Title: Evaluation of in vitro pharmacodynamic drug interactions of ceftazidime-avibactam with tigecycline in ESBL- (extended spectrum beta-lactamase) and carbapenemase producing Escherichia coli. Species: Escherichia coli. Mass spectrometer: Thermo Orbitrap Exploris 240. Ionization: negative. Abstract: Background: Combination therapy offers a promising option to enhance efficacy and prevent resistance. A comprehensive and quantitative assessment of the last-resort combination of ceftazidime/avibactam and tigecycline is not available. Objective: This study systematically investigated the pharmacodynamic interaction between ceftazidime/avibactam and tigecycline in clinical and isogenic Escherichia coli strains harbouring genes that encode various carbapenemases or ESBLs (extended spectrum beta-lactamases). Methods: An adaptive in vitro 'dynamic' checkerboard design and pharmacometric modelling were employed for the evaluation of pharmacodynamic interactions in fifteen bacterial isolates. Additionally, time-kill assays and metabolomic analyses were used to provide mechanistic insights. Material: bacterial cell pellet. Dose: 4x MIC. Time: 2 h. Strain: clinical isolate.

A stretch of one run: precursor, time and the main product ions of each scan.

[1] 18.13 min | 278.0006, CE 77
62.9491:825
95.6327:847
98.0670:999
103.3369:874
115.4415:841
156.5637:767
157.3193:992
183.6280:959
193.6377:859
270.5709:837

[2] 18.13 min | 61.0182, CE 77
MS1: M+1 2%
60.9933:5
61.0181:999

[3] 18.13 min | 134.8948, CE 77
64.9048:38
99.9262:148
134.8948:999

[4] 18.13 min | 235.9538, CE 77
62.3509:898
79.0193:999
99.1543:840
136.9093:851
154.6962:881
197.6218:877

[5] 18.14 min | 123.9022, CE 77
43.3658:118
69.5187:110
72.5138:119
94.0301:188
123.9022:999

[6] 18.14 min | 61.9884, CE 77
45.9935:62
61.9884:999

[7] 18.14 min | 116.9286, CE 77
40.8435:12
65.7390:14
73.0295:22
79.3421:13
99.9259:365
116.9287:999

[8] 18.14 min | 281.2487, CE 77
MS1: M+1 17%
98.1009:31
281.2488:999

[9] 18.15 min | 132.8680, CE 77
71.0141:124
115.0040:223
132.8680:999

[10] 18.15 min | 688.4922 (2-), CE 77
226.2562:48
240.5719:54
253.2175:999
255.2322:440
281.2449:59
334.1940:51
475.5715:53
515.9109:51
678.6316:58

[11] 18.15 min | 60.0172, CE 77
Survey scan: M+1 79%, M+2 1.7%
60.0173:999

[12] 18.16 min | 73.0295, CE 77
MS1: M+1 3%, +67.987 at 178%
58.8633:46
73.0296:999

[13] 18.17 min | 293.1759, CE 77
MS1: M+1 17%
68.8975:60
71.0138:82
93.0140:57
96.9605:63
192.1149:96
220.1468:621
221.1548:999
221.1793:109
236.1058:665
274.8807:137

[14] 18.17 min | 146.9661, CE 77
43.7519:47
43.8589:42
44.9715:35
54.2587:40
61.9884:999
87.2595:38

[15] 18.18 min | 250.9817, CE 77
50.8579:883
60.9262:813
64.8450:999
81.5865:787
143.8085:731
144.1737:720

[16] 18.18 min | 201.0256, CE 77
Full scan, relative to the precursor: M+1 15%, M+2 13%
59.0139:999
78.0867:120
80.1103:96
193.0757:89

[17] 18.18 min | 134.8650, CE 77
88.8670:52
99.9261:235
124.0107:64
134.8659:999

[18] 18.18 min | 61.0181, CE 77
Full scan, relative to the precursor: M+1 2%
61.0182:999

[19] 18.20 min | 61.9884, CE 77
45.9935:66
61.9884:999

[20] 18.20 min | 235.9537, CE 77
51.5106:832
75.9811:903
89.7736:870
91.5320:867
142.1773:882
152.4220:999
206.9413:863

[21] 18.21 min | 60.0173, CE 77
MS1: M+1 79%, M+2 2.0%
59.0140:5
60.0173:999

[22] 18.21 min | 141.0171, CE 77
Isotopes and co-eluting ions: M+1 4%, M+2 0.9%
43.0189:15
59.0139:999
64.0032:16

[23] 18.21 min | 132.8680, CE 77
71.0141:84
115.0040:133
132.8681:999

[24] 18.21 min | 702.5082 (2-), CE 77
253.2193:68
255.2324:379
264.4123:43
267.2328:999
281.2479:86
670.5876:52
753.5379:46
883.6520:50

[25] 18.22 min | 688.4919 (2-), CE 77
253.2170:999
255.2330:360
281.2484:50
300.2753:43
354.2759:48
715.6736:47

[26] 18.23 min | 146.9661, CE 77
43.1490:49
43.6058:54
56.8919:50
61.9884:999
101.3402:57
115.6454:48
116.0032:48

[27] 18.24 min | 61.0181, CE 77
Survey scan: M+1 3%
60.9932:8
61.0182:999

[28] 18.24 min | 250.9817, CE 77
55.3661:863
55.3702:806
66.5019:800
89.3068:936
94.5969:999
141.2852:967
141.4784:900

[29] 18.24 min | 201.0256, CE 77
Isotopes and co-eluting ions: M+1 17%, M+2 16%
56.0666:116
59.0139:999
60.0223:128
193.9645:123

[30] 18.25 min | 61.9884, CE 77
45.9935:66
61.9884:999

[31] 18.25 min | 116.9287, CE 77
48.7470:12
63.3428:14
73.0298:14
77.3653:11
84.4356:11
87.2075:12
99.9259:417
100.2223:11
116.9287:999

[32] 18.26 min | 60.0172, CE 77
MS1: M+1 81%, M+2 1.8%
60.0173:999

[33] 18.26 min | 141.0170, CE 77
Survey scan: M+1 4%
55.9513:17
59.0139:999
113.0701:22

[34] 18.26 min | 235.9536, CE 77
76.5399:946
86.8079:946
183.5457:999
192.1172:954

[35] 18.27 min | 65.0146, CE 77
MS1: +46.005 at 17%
43.7843:28
65.0146:999

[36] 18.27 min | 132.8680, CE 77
71.0142:93
115.0041:168
132.8680:999

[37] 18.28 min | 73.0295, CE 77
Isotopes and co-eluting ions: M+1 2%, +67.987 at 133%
71.3196:42
73.0296:999

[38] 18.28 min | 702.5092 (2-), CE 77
157.0491:34
190.9940:43
253.2167:46
255.2331:388
267.2331:999
281.2479:108
500.2695:37

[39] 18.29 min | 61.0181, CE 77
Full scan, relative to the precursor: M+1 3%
61.0182:999

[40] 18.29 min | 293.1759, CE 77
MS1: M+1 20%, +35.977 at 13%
60.8936:34
71.0140:41
91.1139:32
96.9604:42
122.8649:35
159.0234:30
192.1169:60
220.1474:478
221.1549:999
236.1055:504
274.8840:46
293.1795:72

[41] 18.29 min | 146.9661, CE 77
61.9885:999
67.8819:66
70.5316:58
89.4899:63
128.4633:65
129.9107:73

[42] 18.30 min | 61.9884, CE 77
45.9935:68
61.9885:999

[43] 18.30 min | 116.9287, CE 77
53.1938:10
78.6353:11
92.5737:11
99.9260:301
103.7497:10
116.9287:999

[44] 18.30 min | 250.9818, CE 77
53.7340:999
55.5089:895
64.0821:962
101.4299:932
145.8429:999

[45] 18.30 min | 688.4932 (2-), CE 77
198.9951:43
253.2174:999
255.2323:429
281.2504:110
411.4134:47
648.6467:49

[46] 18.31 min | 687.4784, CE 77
73.0342:236
78.9598:383
253.2185:757
255.2332:996
281.2495:999
325.0777:239
452.4503:235

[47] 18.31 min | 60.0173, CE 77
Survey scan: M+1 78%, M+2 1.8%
60.0173:999

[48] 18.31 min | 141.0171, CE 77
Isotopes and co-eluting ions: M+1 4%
46.4669:20
59.0139:999
67.0711:19
72.7838:19
113.0704:22
125.2347:18

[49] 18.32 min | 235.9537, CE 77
70.0465:849
151.9533:739
200.0978:999

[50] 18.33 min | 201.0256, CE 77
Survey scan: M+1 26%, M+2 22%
59.0139:999
88.3206:164
148.5334:162
164.4177:194

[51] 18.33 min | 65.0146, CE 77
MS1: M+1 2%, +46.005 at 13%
44.5541:25
65.0146:999

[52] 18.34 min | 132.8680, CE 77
65.0146:71
71.0139:109
115.0042:142
132.8681:999

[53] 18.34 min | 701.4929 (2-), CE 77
180.9199:131
253.2174:209
255.2325:798
281.2479:999
282.2512:148
317.5688:141
381.8252:143
437.4006:139
469.6717:152
733.7520:165
1011.2986:152
1288.1617:211

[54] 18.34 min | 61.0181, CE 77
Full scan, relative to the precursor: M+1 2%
61.0182:999

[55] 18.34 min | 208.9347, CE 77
52.7082:969
72.4304:988
104.4697:999
133.0730:877

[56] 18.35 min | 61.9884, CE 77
45.9935:71
61.9885:999

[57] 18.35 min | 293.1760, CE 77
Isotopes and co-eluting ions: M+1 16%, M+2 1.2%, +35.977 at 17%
71.0141:70
96.9603:78
98.0018:30
192.1160:69
220.1469:523
221.1548:999
221.1824:48
236.1054:579
274.8827:47
293.1793:84

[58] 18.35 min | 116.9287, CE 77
73.0292:10
91.0470:8
99.9260:306
116.9287:999

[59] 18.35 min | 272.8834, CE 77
99.9259:343
116.9287:999
159.8927:34
236.8627:27
267.9429:28
272.8842:96

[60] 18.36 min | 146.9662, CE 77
53.0747:52
61.9884:999
63.9178:45
84.0044:50
134.8314:48
